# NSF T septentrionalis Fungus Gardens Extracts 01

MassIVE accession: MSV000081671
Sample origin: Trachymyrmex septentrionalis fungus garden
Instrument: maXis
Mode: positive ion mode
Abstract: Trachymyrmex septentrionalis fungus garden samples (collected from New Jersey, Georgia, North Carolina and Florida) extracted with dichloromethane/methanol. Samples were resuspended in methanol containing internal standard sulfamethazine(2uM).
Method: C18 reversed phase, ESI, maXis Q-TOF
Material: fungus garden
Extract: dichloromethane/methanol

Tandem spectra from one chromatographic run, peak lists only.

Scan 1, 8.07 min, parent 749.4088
> 70 %: 749.4075. ≤ 10 %: 648.4793,649.4733,337.1974,263.1305,325.6721,529.3129,283.1538,746.9700,451.3205,694.4302,495.3131,401.9191,610.8826,320.2534,647.4844,629.4412,323.1609,284.2635,311.2968,383.1685,355.2278,481.2702,647.4665,432.3141,575.5035,321.2415,384.2565.

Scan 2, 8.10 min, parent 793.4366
> 70 %: 793.4365. 10–30 %: 692.4965. ≤ 10 %: 693.4896,184.0717,621.4839,733.4157,757.4501,791.3215,691.5011,452.2542,571.8342,745.4715,295.1141,625.3729,651.9023,177.1114,576.8538,403.7025,671.4163,661.6431,606.3771,597.3422,713.4293,790.4855,221.1344,553.0562,464.7509,467.2590.

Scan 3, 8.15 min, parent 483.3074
> 70 %: 483.3065. 30–70 %: 357.2379. 10–30 %: 358.2444. ≤ 10 %: 359.2486.

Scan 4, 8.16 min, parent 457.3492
> 70 %: 457.3485. ≤ 10 %: 382.2773,261.1162,290.1423,419.3401.

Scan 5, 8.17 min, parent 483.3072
> 70 %: 483.3077. 30–70 %: 357.2393. ≤ 10 %: 358.2450,376.2507,356.2289,355.2180,337.1982,202.1676,480.2473,447.2862,480.3335.

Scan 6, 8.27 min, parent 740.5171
> 70 %: 599.4996. 30–70 %: 601.5200,600.5055. 10–30 %: 597.4838,598.4882,575.5013,695.4484,602.5244,463.2783. ≤ 10 %: 733.9642,695.5010,337.2806,576.5016,345.1351,263.2300,738.9606,387.2047,638.3787,696.4742,265.2404,737.4633,536.8251,304.2766,603.5334,507.2810,603.8320,375.0934,184.0751.

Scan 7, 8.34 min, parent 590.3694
> 70 %: 590.3630. 30–70 %: 530.3394. 10–30 %: 280.1583,418.2173,244.1317,474.2844,531.3485,349.1780,216.1413,588.3521,262.1438,358.2008,282.1428,337.1659,478.2451,263.1456,476.2122,278.1354. ≤ 10 %: 362.1656,555.3125,267.1216,442.2523,321.2475,232.1390,336.2151,351.1685,354.2309,467.3736.

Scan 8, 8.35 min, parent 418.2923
> 70 %: 418.2896. 10–30 %: 337.2040,331.1556,329.1371,306.1675,179.0402,364.0776. ≤ 10 %: 240.1154,261.2213,223.1186,209.0100,187.0224,277.1624,365.2383,372.3279,239.1855,342.1052,215.0425,260.0195,333.9345,176.1174,197.0950,245.2272,258.0059,239.0549,284.9805,325.0948,339.2265.

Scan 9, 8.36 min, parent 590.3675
> 70 %: 530.3408,590.3640. 30–70 %: 280.1530,478.2379,531.3426,418.2216. 10–30 %: 532.3399,244.1266,479.2441,235.1523,560.3099,433.3252,462.9500,233.1519,357.2198,216.1390,588.3455,352.1852,177.0506,218.1536,470.3268,239.0939,534.3298,275.1298,209.1206,479.2203,206.1611,418.1926.

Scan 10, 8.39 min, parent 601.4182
> 70 %: 447.2872. 30–70 %: 505.3264,543.3863,389.2555,313.2011. 10–30 %: 390.2549,229.1942,509.2870,309.2357,581.3494,545.3465,563.3762,549.3848,423.7685,585.6742,373.2565,451.2632,239.0904,433.2877,387.3958,517.4739,284.2931,544.3755,331.2036,419.2330,472.9538,410.3423,474.1909.

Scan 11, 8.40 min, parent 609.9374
> 70 %: 447.2975,607.3447. 30–70 %: 563.3705,390.2550,526.3825,477.2696,313.2069. 10–30 %: 177.0578,575.4272,389.2525,448.2974,486.2686,327.1573,308.3225,595.2311,506.3504,554.3483,488.3428,233.1732,234.1760,562.3126,381.2138,530.4128,458.2668,294.2095,344.1979,569.3275,361.3086.

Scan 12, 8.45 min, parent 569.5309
> 70 %: 569.5324. 30–70 %: 331.2120. 10–30 %: 332.2192,313.2051,317.2439,333.2467,507.2693,281.1297,554.5081,313.2909. ≤ 10 %: 551.5284,332.1640,404.1885,454.2439,509.2737,253.1008,417.1085,525.3106,349.2205,546.3712,301.1826,262.1423,363.2016,512.2778,484.3031,263.1205,314.2060,254.1935.

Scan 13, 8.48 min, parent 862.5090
> 70 %: 804.5511. 30–70 %: 805.5496,745.4731,621.4874. 10–30 %: 746.4718,806.5629,747.4810,622.4832,599.5032,262.0507,600.5031. ≤ 10 %: 860.5302,621.4105,826.4439,477.3049,540.4503,550.1633,739.4297,452.3227,823.5709,332.1995,207.0666,292.2130,284.0252,309.2694,575.5183,858.5256,351.0897.

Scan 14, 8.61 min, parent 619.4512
> 70 %: 617.4146. 10–30 %: 609.5809,557.3792,502.3403,505.2945,297.1733,406.2260,616.4630,251.1813,391.2844. ≤ 10 %: 481.2578,201.1682,322.6928,501.7920,317.1866,253.1879,360.0533,463.2864,223.1529,453.3239,617.5431,526.3181,318.1263,510.2291,410.7615,309.2016,350.1849,375.2411.

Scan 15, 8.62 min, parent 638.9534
> 70 %: 563.3764,635.7425,447.2893. 30–70 %: 505.3352,445.2874,506.3302,429.2881,233.1726,636.3938,185.1183,313.1956,389.2494,621.4093,623.4326,391.2147,620.7290,476.2711,449.2507,564.3751,614.3355,561.3633,173.0787,372.3452,636.0593,192.0660,349.2699,197.1085,423.2878.

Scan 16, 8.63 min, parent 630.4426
> 70 %: 505.3339. 30–70 %: 389.2527,447.2947,563.3650,313.1952,422.2841,506.3324,233.1793,283.1183,291.1411. 10–30 %: 390.7114,621.4199,331.2120,622.4266,525.2808,572.3937,234.1740,628.4965,290.1926,309.1388,390.2474,518.3031,625.4182,399.2258,427.2369,619.4084,627.4124,575.5101.

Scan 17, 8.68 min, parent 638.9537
> 70 %: 447.2866,636.4015,479.2975,389.2461,233.1767. 30–70 %: 635.4191,635.7337,622.4303,565.3958,306.1666,637.4506,470.2869,622.4815,506.3477,204.1517,563.3669,483.3444,442.2408,595.2985,339.1612,621.4176,583.0139,436.3734,351.2728,637.3834,412.7332,506.2954,554.3955.

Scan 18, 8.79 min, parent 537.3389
> 70 %: 537.3390. 30–70 %: 477.3133,213.0774,423.1983. 10–30 %: 425.2111,535.3367,421.2487,493.3011,535.4340,311.2933,195.0632,249.1121,478.3160,193.0583,262.1252,505.3200,399.2311. ≤ 10 %: 365.1916,502.4278,529.2758,176.0385,350.2684,391.1206,263.1402,480.5001,214.0761,337.2143,424.2036.

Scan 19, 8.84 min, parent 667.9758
> 70 %: 447.2931,505.3340,563.3765,389.2446. 30–70 %: 621.4251,371.2350,666.4237,665.4182,429.2753,504.3204. 10–30 %: 647.1915,251.1787,210.1186,527.8011,233.1858,402.7581,557.3444,619.3929,313.2715,401.1100,280.1718,313.1911,323.2903,448.3006,622.4106,385.3093,561.3506,664.4268.

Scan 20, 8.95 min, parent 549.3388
> 70 %: 549.3383,437.2175. 30–70 %: 491.3287,183.0677,379.2110,377.1863,185.0855. 10–30 %: 489.3208,376.1829,438.2145,439.2294,435.2575,501.3032,265.0653,246.1081,193.0655,461.9995,333.1809,266.0707,297.2140. ≤ 10 %: 251.1643,167.0644,337.1920,335.1957,225.1185,293.1529,292.0557,326.0834.

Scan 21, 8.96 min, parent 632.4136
> 70 %: 632.4112. 30–70 %: 572.3964. 10–30 %: 460.2673,308.1473,630.3813,570.3832. ≤ 10 %: 446.2197,281.1050,280.1593,323.2029,284.1495,554.4011,573.3945,502.3313,623.3990,209.0824,569.0195,461.2649,285.0759,212.0725,463.3409,273.1421,516.3306,431.2805,357.0965,578.3548,463.3087,462.2296.

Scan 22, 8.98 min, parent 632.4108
> 70 %: 632.4129. 30–70 %: 572.3977. 10–30 %: 293.1725,573.3962,308.1490,520.2837,211.0988,630.3902,460.2687,570.3781,309.1500. ≤ 10 %: 266.0742,352.2929,400.2427,256.0891,233.1540,288.1237,199.0897,244.1257,295.2050,342.1695,189.1377,280.1633,290.1412,467.2968,507.2871,193.1240,249.1087.

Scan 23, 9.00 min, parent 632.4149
> 70 %: 632.4100. 30–70 %: 572.3933. 10–30 %: 211.0966,474.4625,308.1487,293.1683,460.2620,573.3999. ≤ 10 %: 492.4745,266.1341,208.2059,475.4634,630.3992,571.4110,309.1529,574.4071,518.2794,218.1492,630.0720,517.3304,294.1776,268.1384,308.2921,350.3206,570.3888,501.7827,521.2827,214.1250.

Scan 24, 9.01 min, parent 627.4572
> 70 %: 308.1483. 30–70 %: 266.1409,262.1410. 10–30 %: 234.1427,267.1355,288.1197,244.1535,290.1435,457.2580,271.0813,326.1745,458.2444,627.4519,284.1591,282.0000,280.1509. ≤ 10 %: 624.5168,518.2678,243.1715,263.1447,306.1249,200.1041,284.2546,268.3014,298.0385,248.1260,415.9737,344.1759.

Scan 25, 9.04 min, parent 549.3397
> 70 %: 546.3747,547.3810. 30–70 %: 549.3461,434.2477,490.3250,489.3185. 10–30 %: 439.2291,435.2566,377.1902,437.2109,183.0641,379.2022,360.1767,391.9545,185.0764,436.2460,191.0668,376.1777,438.2249. ≤ 10 %: 325.0945,184.0660,547.2989,210.0801,226.1180,243.0930,478.4029,176.8809,491.3681.

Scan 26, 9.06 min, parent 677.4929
> 70 %: 674.4584,675.4594. 10–30 %: 548.3962,576.5209. ≤ 10 %: 576.3777,450.6547,617.4075,549.3947,281.1063,535.4799,309.2245,655.4949,239.0530,397.2457,619.4072,566.3240,299.1112,334.1375,368.2689,521.3161,422.2456,184.0688,574.3279,345.1970,483.3533,262.1921,211.1502,293.1763.

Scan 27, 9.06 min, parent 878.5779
> 70 %: 527.2972. 30–70 %: 471.2356,415.1729,528.3105,581.2321,619.2906,563.2296. 10–30 %: 472.2396,583.3579,731.4180,564.2203,529.3038,502.3246,575.4984,576.5045,638.2997,637.3019,300.0736. ≤ 10 %: 416.1873,473.2386,277.0984,599.5089,675.3499,582.2406,732.4362,732.4750,662.3670,676.3459.

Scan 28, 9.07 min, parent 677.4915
> 70 %: 674.4619. 30–70 %: 675.4603. 10–30 %: 576.5099,617.4147,615.3848,233.1734. ≤ 10 %: 577.5004,558.1966,379.7079,485.2969,263.1776,313.1497,228.2475,390.2704,359.2116,488.2667,675.3459,665.4600,299.2776,674.0940,399.2295,516.5385,227.1065,422.2480,509.3318,426.3083,625.4276,285.2943.

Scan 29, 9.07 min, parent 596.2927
> 70 %: 596.2914. 10–30 %: 497.2823. ≤ 10 %: 594.4291,381.7502,197.1297,295.2313,449.2958,389.2487,305.1579,351.2939,204.1358,182.0910,238.1024,282.1385,345.3128,511.4068,195.1419,326.9634,517.3422,214.1280,351.2139,309.0568,594.3516,577.4125,310.3003,225.9602,346.2819,541.4579.

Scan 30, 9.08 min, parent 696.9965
> 70 %: 505.3326,563.3821. 30–70 %: 447.2926,389.2483,695.4621,621.4293,693.4453,371.2577,679.4586,597.4810,598.4764. 10–30 %: 575.5049,331.2077,680.4572,680.0836,445.2707,694.4470,186.1332,543.4700,636.4236,190.0998,408.2320,233.1797,390.2475,467.3056,548.2928,539.3042,677.4518.

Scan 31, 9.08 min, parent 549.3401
> 70 %: 549.3367. 30–70 %: 376.1850,377.1902,317.1699,546.3735,437.2136. 10–30 %: 183.0622,547.3849,489.3143,265.0642,240.2292,378.2094,547.2819,273.9761,227.0953,447.3011,375.9926,220.0680,177.1890,370.6899,237.1504,240.1231,323.1955,255.0743,283.1231,317.2032,229.1837,490.3152.

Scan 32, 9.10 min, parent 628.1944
> 70 %: 355.0707. 30–70 %: 299.0601,285.0103,223.0639,268.9788. 10–30 %: 266.9998,308.1508,463.2956,464.3133,246.1069,356.0735,357.0695,248.1298,359.0250,226.0417,303.0176,506.3386,266.1320,382.2193,225.0586,251.0443,281.0511,293.1733,389.2418,219.1065,490.3124,527.3391,410.2530.

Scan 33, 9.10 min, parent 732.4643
> 70 %: 732.4626. 10–30 %: 672.4423,184.0740,306.1699. ≤ 10 %: 671.4612,673.4500,560.3215,233.1506,620.3571,730.4670,384.1940,649.4838,392.3338,551.0082,485.2877,589.4862,307.1574,581.3247,520.3339,179.1383,674.4600,265.1116,307.1912,498.3148,506.3469,486.2824,489.2926,575.4879.

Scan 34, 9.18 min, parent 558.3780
> 70 %: 446.2499,558.3755. 30–70 %: 334.1268. 10–30 %: 197.0793,447.2504,234.1136,236.1286,500.3654,498.3600,198.0876. ≤ 10 %: 249.0837,216.1000,336.1373,218.1161,193.0907,335.1244,389.2511,447.9396,181.0841,274.1068,428.2444,402.2652,223.1376,229.1084,190.1209,196.1074,221.0769,365.2054.

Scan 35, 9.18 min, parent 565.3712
> 70 %: 197.0798. 30–70 %: 563.3554. 10–30 %: 391.2076,199.0986,565.3734,505.3626,197.1331,451.2377,198.0825,403.1128. ≤ 10 %: 215.1784,392.2078,506.3501,297.1750,279.0765,453.2339,239.1320,280.1544,561.3368,525.3042,181.0864,299.3440,179.0719,310.3156,418.0774,406.2655,236.1372,221.0810.

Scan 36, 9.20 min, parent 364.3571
> 70 %: 364.3548. 10–30 %: 282.2754,247.2422. ≤ 10 %: 283.2812,238.2153,287.2384,308.2890,196.1598,305.1933,234.0284,179.1779,181.1597,240.2734,208.1342,177.1608,240.2273,322.3110,282.3288,198.8605,282.3123,205.1961,285.3174,198.2269,255.0531,199.2530,191.1819,266.2474,267.2506.

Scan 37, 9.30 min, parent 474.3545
> 70 %: 474.3541. 30–70 %: 362.2287. 10–30 %: 363.2307,248.0879,360.2148. ≤ 10 %: 303.1642,472.3354,361.1877,167.0673,355.2754,194.1055,472.4971,310.2838,305.1379,340.3114,472.3656,207.0326,306.1009,365.2021,414.2625.

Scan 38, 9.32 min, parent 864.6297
> 70 %: 474.3593. 30–70 %: 475.3603. 10–30 %: 472.3358,804.5477. ≤ 10 %: 476.3689,413.2644,477.3224,603.5157,473.3371,496.2986,747.4920,563.3713,746.4998,801.4667,745.5193,604.6393,621.5031,708.4774,843.4304.

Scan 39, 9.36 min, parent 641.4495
> 70 %: 477.3173. 30–70 %: 317.1848. 10–30 %: 478.3152,641.4538,235.1300,281.1407,263.1319,205.1736,388.2546,189.1161,479.3250,579.3554. ≤ 10 %: 365.1935,389.2617,264.1270,293.1846,271.1783,417.3002,413.2575,393.2766,336.2720,332.1817,222.0759,217.1261,335.1912,525.8560,209.1118,393.1995.

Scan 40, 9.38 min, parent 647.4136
> 70 %: 647.4147. 30–70 %: 645.4350,587.3946. 10–30 %: 235.1309,538.3291,263.1292,336.3304,475.2607,506.4965,585.4373,628.3948,488.5039,281.1361,535.2831,489.4818,426.2207,427.2701,299.1519,507.5072,189.1274,256.1757,419.2614,372.1731,313.2825,586.4182,281.1700. ≤ 10 %: 367.2236,283.1425.

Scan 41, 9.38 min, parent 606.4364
> 70 %: 276.1575. 30–70 %: 258.1483,336.1782,606.4345,434.2890,217.1205,322.1666. 10–30 %: 235.1333,364.1740,337.1872,323.1685,277.1631,230.1550. ≤ 10 %: 435.2884,496.3180,304.1498,189.1279,190.1251,559.4541,259.1498,218.1230,324.1394,447.3227,382.1700,207.1360,295.2149,549.2377,366.1886.

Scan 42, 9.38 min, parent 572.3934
> 70 %: 572.3884,461.2953. 30–70 %: 248.1297,195.0689,239.0554,221.0416,309.2026,351.1657,460.2664,193.1197,513.3924,331.2371,405.1888,457.2965,225.0442. 10–30 %: 207.1018,283.1641,195.1075,447.2738,360.2368,207.1346,459.3147,555.3209,441.3091,512.3796,177.1043,462.2954,203.1339.

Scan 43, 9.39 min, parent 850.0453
> 70 %: 808.0023. 30–70 %: 575.5045. 10–30 %: 576.5012,809.0048,791.5156,846.5354,847.5339. ≤ 10 %: 589.5297,846.6475,577.5096,711.4430,794.5612,184.0683,771.4911,809.9971,481.2874,848.5192,335.0746,611.3771,707.4531,739.3849,789.5007,615.4492,227.0564,375.2489,204.1166,556.2337,240.2376.

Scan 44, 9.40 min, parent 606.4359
> 70 %: 276.1599. 30–70 %: 322.1636,258.1482,336.1820,235.1340,606.4310,434.2917. 10–30 %: 217.1219,364.1799,295.2068,435.2913,382.1871,218.1257,494.3152,277.1633,495.3144. ≤ 10 %: 190.1273,304.1543,189.1246,259.1487,323.1707,216.1386,234.1463,448.3039,351.2573,245.1128,236.1564,294.1689.

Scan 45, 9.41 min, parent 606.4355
> 70 %: 276.1601,322.1644,434.2872. 30–70 %: 258.1483,336.1795,217.1219,364.1747,606.4412,295.2039. 10–30 %: 235.1338,494.3113,435.2918,277.1576,323.1683,495.3152,189.1264,294.1676,382.1819. ≤ 10 %: 190.1207,248.1240,218.1255,337.1842,305.1610,177.0949,259.1485,448.3084,265.1776,436.2974.

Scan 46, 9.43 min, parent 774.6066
> 70 %: 184.0725. 30–70 %: 575.5008,276.2685,294.2788. 10–30 %: 576.5363,558.5248,300.2903,259.2438,282.2782,577.5349,277.2528,295.2814,594.5470. ≤ 10 %: 410.3597,185.0752,595.5488,388.2246,338.3036,589.5071,559.5237,283.2866,365.3242,590.5219,278.2628,263.2373.

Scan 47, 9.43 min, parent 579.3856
> 70 %: 579.3875. 30–70 %: 467.2605. 10–30 %: 577.3708. ≤ 10 %: 465.2561,468.2544,466.2513,500.3449,540.3234,252.0542,353.1057,364.2648,524.3399,449.2689,517.3612,576.3313,523.3260,429.3438,267.1523,347.1758,336.2975,241.1967,198.0800,470.2691,433.2854,425.2229,531.3264,496.4370,293.1776.

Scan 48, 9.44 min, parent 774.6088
> 70 %: 184.0747. 30–70 %: 294.2753,276.2674,300.2887,277.2531,282.2783. 10–30 %: 576.5342,594.5473,259.2434,558.5259,577.5419,575.4975,295.2625,247.2430,295.2815,559.5315,589.5141. ≤ 10 %: 205.1946,283.2812,596.5499,264.2690,265.2630,312.2896,260.2425,338.3030,223.2026,410.3620,364.2824.

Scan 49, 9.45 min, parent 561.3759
> 70 %: 561.3776. 30–70 %: 237.1088. 10–30 %: 558.4453,449.2529,559.4177. ≤ 10 %: 445.3281,238.1166,310.3081,450.2592,337.1141,334.1772,251.0471,559.3666,474.3528,252.1587,389.2348,499.4053,266.2826,502.3487,540.5153,252.0447,335.1894,237.2113,512.4124,559.4722,290.2046,377.1957,448.7735.

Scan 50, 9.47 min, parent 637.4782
> 70 %: 381.2742,223.1413. 30–70 %: 269.1493,423.2842,553.4203,353.2086,577.4604. 10–30 %: 465.3317,335.1955,441.2928,251.1368,424.2928,335.2627,311.1585,363.2644,637.4702,382.2728,554.4352,525.3496,395.2862,526.3639,578.4562,577.3712,224.1280,206.1137. ≤ 10 %: 494.4257,283.1650,396.2942.

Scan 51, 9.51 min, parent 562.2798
> 70 %: 247.2054. 30–70 %: 310.3096,282.2791. 10–30 %: 248.2086,356.1118,562.2836. ≤ 10 %: 395.2965,189.1277,327.3388,281.2925,309.3277,300.0484,506.2191.
